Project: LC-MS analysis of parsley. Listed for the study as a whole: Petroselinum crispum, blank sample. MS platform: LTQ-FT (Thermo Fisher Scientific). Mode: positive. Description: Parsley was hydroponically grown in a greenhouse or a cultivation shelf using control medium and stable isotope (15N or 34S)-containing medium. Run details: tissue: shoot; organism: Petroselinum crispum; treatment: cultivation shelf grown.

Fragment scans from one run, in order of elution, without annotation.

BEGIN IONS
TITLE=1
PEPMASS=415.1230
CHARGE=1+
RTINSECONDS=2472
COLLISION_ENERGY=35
149.0032 31
166.1490 33
167.2037 56
222.1644 40
227.1494 38
231.0402 122
235.2457 47
248.7170 62
252.1909 117
253.1963 157
271.1031 32
275.1929 89
289.2522 46
291.1924 35
292.1066 63
311.1818 44
313.2467 65
317.6702 38
326.2111 109
327.2716 32
333.1120 50
349.2777 80
352.4231 36
355.0951 36
360.1616 55
361.2860 51
368.4500 76
369.3956 105
371.3551 170
378.3169 223
379.1382 225
396.2316 698
397.1053 999
397.8994 41
405.6655 69
406.3147 40
END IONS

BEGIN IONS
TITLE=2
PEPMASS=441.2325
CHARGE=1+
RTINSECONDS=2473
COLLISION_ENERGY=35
129.0949 22
132.9925 19
146.8569 77
165.0168 11
193.0197 999
230.8817 17
276.0952 26
278.3461 11
279.1314 59
294.0899 16
296.1135 33
308.1984 11
308.8285 147
397.3360 34
399.9346 18
405.1477 20
422.2555 183
423.2076 240
424.2230 59
END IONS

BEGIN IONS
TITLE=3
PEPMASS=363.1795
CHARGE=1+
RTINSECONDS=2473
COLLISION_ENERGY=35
146.9863 48
182.1493 45
240.1322 35
241.0212 49
247.0381 87
255.1272 50
255.9268 41
258.9774 42
261.1093 68
263.2100 42
272.2882 41
273.2603 125
275.1508 37
282.0281 47
285.1043 66
288.0448 75
292.0385 41
297.0903 53
299.3308 43
302.2667 161
303.2743 145
305.3652 35
317.1904 180
319.0851 43
327.2506 143
328.1893 31
331.0296 123
332.0605 190
333.3902 65
334.1097 64
335.1609 160
340.9423 41
344.3209 284
345.2546 999
347.9567 57
354.1393 75
END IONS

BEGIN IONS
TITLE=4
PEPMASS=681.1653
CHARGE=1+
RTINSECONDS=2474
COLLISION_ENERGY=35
271.1020 777
433.1602 999
475.1597 58
504.8640 16
519.2010 481
595.1429 531
637.2432 103
662.6877 62
663.3112 81
END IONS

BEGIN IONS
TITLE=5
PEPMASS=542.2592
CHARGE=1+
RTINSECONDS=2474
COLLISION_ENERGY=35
229.1957 15
246.1165 15
256.2581 19
287.1659 20
295.0804 33
316.1777 20
317.2059 26
321.3073 17
327.2801 139
335.3467 34
344.8719 320
351.1562 25
361.6575 84
362.2712 610
362.9596 137
380.2748 999
411.3610 83
413.3326 23
427.0203 16
453.2547 32
454.0589 23
460.4911 26
464.0568 22
477.4984 19
479.4448 25
482.3878 15
496.0340 73
497.8456 28
506.4963 30
509.3965 19
517.6026 18
523.4953 222
524.3088 636
525.3161 25
532.8005 25
533.4033 17
END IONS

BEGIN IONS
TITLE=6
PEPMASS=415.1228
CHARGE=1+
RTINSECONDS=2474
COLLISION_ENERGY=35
127.0645 49
166.1149 54
167.0028 69
189.1796 79
212.2242 61
217.2181 50
231.1596 139
234.0970 61
235.1013 128
249.0562 129
252.0982 58
253.1537 217
257.2813 47
271.1343 69
275.0538 68
288.9272 72
295.2209 79
297.1392 66
313.2252 74
325.3152 57
327.1062 80
329.1768 45
334.1952 84
337.4180 73
346.7159 61
348.7600 546
355.2730 77
360.3354 100
369.0881 102
370.2424 92
371.2690 317
378.1929 133
379.1519 274
396.3648 954
397.2457 999
398.4219 70
END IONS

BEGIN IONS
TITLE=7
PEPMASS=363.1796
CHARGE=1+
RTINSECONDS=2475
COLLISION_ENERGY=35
182.8804 49
195.1827 33
201.1197 49
212.1561 21
223.1560 32
226.8053 24
240.7845 134
246.0786 31
253.2861 51
258.1092 30
262.8719 75
266.2407 31
271.9967 36
273.1001 38
274.1688 51
284.9832 25
290.9329 45
299.0204 28
300.2462 28
301.3074 44
303.2686 86
309.3456 57
317.0840 141
319.2893 83
321.6849 27
325.9192 21
327.0182 138
331.1437 111
332.3483 75
333.3473 72
335.1252 116
344.2961 266
345.1814 999
346.0864 34
353.6867 65
354.9283 29
END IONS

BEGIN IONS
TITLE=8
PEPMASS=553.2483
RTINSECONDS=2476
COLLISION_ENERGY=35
211.1299 104
212.9501 129
214.1092 128
221.2240 86
269.2811 86
270.2119 150
304.7512 240
321.0152 94
330.2997 84
340.2799 84
344.0731 87
345.2377 124
363.3109 86
369.1241 106
377.1429 93
385.4352 114
387.2448 101
405.7867 106
414.4160 127
423.3144 95
424.1483 214
436.0943 112
446.4441 232
470.8870 97
486.1014 129
486.7273 130
491.2821 83
493.3331 274
507.1295 425
508.5349 220
509.2952 459
534.3007 615
535.3104 999
536.2003 122
537.4518 94
543.6453 110
END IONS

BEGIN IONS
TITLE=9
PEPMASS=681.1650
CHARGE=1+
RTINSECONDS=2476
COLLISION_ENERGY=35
271.0877 734
433.2143 999
475.1744 24
519.1670 433
595.1630 505
636.7521 19
637.3758 84
662.5065 26
663.2847 73
END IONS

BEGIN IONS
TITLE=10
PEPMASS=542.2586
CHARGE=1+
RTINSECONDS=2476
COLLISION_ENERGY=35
243.9007 15
294.1281 21
295.2000 33
327.1006 213
333.3633 17
335.3141 25
344.3975 37
345.0717 296
351.1885 35
357.3322 27
360.2280 20
361.6754 121
362.3068 789
363.2555 46
378.1490 18
380.2653 999
395.3260 28
410.2814 24
411.3179 105
416.2606 17
438.1198 20
453.3887 17
481.2106 16
495.2369 23
496.1785 36
497.2325 32
498.4526 27
505.2932 33
506.2902 34
508.1938 15
509.4315 18
510.2604 22
518.1179 28
523.1699 250
524.2401 820
530.5132 22
END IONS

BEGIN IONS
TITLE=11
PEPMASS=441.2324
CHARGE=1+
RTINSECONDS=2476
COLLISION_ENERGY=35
165.0319 34
193.0237 999
194.0614 622
227.0827 65
235.2733 35
263.1202 107
275.9538 33
279.1720 137
280.1578 71
281.2894 35
283.3062 61
289.0002 52
297.1489 85
309.2547 78
310.2621 38
318.7141 62
322.2485 33
339.8062 39
366.6586 34
375.7624 51
378.1615 44
378.9863 37
382.1054 63
395.9489 165
397.1482 205
398.2109 86
399.3619 34
400.4350 36
401.2340 55
406.3566 122
412.2477 60
423.3277 418
424.3005 811
425.1456 476
432.7112 55
433.4294 34
END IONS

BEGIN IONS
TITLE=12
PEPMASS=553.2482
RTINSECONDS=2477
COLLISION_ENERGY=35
315.2664 78
321.1229 98
345.3223 68
355.3331 105
358.2400 72
369.2457 108
371.0823 80
373.1697 73
377.2428 171
385.3389 72
390.4471 165
391.4706 74
402.4954 115
450.2702 124
459.2223 101
472.3331 83
489.1081 100
491.1166 86
492.2966 138
493.2299 184
499.5108 128
506.8865 156
507.5264 85
508.9386 404
511.5193 76
512.1459 93
520.4167 73
522.7072 336
523.5402 79
525.2612 97
534.5448 493
535.2799 999
535.9660 79
539.8936 70
543.8331 101
544.8945 113
END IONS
